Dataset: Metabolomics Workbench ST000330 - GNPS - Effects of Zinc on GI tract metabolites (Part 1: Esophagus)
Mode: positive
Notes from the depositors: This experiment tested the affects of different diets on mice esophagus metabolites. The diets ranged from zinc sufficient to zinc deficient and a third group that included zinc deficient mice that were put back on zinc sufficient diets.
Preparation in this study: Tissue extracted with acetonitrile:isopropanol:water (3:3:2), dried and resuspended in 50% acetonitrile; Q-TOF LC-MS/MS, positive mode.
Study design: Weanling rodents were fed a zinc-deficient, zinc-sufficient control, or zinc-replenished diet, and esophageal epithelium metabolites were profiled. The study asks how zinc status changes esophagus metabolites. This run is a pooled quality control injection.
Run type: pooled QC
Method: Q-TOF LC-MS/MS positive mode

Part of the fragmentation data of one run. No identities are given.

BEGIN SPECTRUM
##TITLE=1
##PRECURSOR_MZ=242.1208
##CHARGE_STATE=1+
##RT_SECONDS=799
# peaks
62.9832   85;
78.0323   525;
79.0529   280;
93.0572   470;
93.1179   98;
101.9300   95;
106.0654   999;
156.0572   87;
158.0365   93;
158.1544   278;
158.1945   141;
168.0402   86;
198.1007   111
END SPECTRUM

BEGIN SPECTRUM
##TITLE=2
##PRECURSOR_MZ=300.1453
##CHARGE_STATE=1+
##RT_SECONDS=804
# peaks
51.8952   42;
60.8946   66;
69.0016   85;
90.8799   44;
93.0617   162;
94.0057   48;
98.9250   43;
106.0637   999;
106.0960   96;
106.1222   67;
146.8255   40;
147.0286   152;
147.1111   44;
188.8568   62;
208.8583   44;
235.1540   52;
236.0829   91;
236.1168   74;
236.9309   44;
270.2731   67;
300.1466   41
END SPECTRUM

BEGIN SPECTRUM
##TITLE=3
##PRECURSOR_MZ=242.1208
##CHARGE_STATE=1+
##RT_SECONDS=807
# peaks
91.0170   546;
93.0593   355;
106.0665   999;
106.1133   116;
170.0809   133;
180.0850   81;
210.7721   93;
234.1627   76
END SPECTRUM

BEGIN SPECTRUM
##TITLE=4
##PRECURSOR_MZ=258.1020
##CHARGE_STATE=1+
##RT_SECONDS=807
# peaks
44.9517   103;
93.0559   221;
104.9791   251;
106.0623   999;
106.1216   119;
133.0098   130;
142.0827   175;
142.8643   93;
168.0089   87;
186.0726   198;
243.0936   220;
247.7957   121
END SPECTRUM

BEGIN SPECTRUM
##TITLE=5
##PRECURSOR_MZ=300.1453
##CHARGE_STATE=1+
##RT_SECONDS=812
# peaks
45.0360   527;
66.0516   458;
67.0418   682;
67.1004   117;
78.0376   215;
93.0559   391;
93.0917   97;
106.0613   999;
182.0056   384;
233.7453   140;
271.8256   108;
285.1977   175
END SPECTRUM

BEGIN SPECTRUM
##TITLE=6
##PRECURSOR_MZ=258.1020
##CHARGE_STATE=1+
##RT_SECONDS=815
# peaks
87.9216   86;
93.0505   193;
97.0314   77;
106.0631   999;
106.1249   139;
130.1100   77;
133.0088   257;
133.0378   126;
133.9980   86;
140.0017   86;
161.1200   86;
197.0950   84;
225.8087   77
END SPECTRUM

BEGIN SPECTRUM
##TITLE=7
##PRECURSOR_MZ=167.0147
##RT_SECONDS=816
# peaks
40.9697   999;
88.0490   88;
106.9901   141;
150.1010   167
END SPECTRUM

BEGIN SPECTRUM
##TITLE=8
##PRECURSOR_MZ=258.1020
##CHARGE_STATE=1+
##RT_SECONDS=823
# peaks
43.0628   246;
67.0452   450;
68.8868   188;
106.0596   530;
124.9525   297;
133.0094   999;
159.9850   206;
183.7839   185;
231.8132   204
END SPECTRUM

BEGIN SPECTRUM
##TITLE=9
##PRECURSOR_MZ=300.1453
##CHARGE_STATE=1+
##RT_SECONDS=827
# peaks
45.0340   114;
66.9084   66;
70.8847   75;
93.0581   999;
106.0709   504;
106.0965   150;
132.0598   144;
150.0367   588;
150.0919   78;
178.0281   102;
195.1683   76;
208.0633   66;
236.1272   66;
243.0445   88;
243.2860   95;
245.7290   127;
252.0949   106;
264.0874   66
END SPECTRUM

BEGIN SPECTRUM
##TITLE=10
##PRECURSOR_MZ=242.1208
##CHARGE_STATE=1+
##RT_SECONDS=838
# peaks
59.9125   62;
79.0521   71;
93.0569   127;
106.0665   999;
115.8905   68;
134.0317   161;
134.0912   82;
150.0417   398;
150.0948   68;
154.9109   62;
195.0094   109
END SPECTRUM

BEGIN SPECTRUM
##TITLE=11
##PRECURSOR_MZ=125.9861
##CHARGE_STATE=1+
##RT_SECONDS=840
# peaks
84.9577   999;
89.4778   110;
94.2284   145;
98.8220   134;
104.1307   173;
104.5307   117;
111.2260   122;
115.4635   112
END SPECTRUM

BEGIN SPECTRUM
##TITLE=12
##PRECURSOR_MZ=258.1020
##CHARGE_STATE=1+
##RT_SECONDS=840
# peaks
93.0610   454;
101.0684   81;
106.0623   999;
114.0363   61;
115.0372   78;
148.0235   324;
173.1965   65;
186.0511   396;
190.9305   81;
191.1290   60;
192.9785   70;
220.7704   61;
222.9605   61;
242.2659   61;
256.1019   75
END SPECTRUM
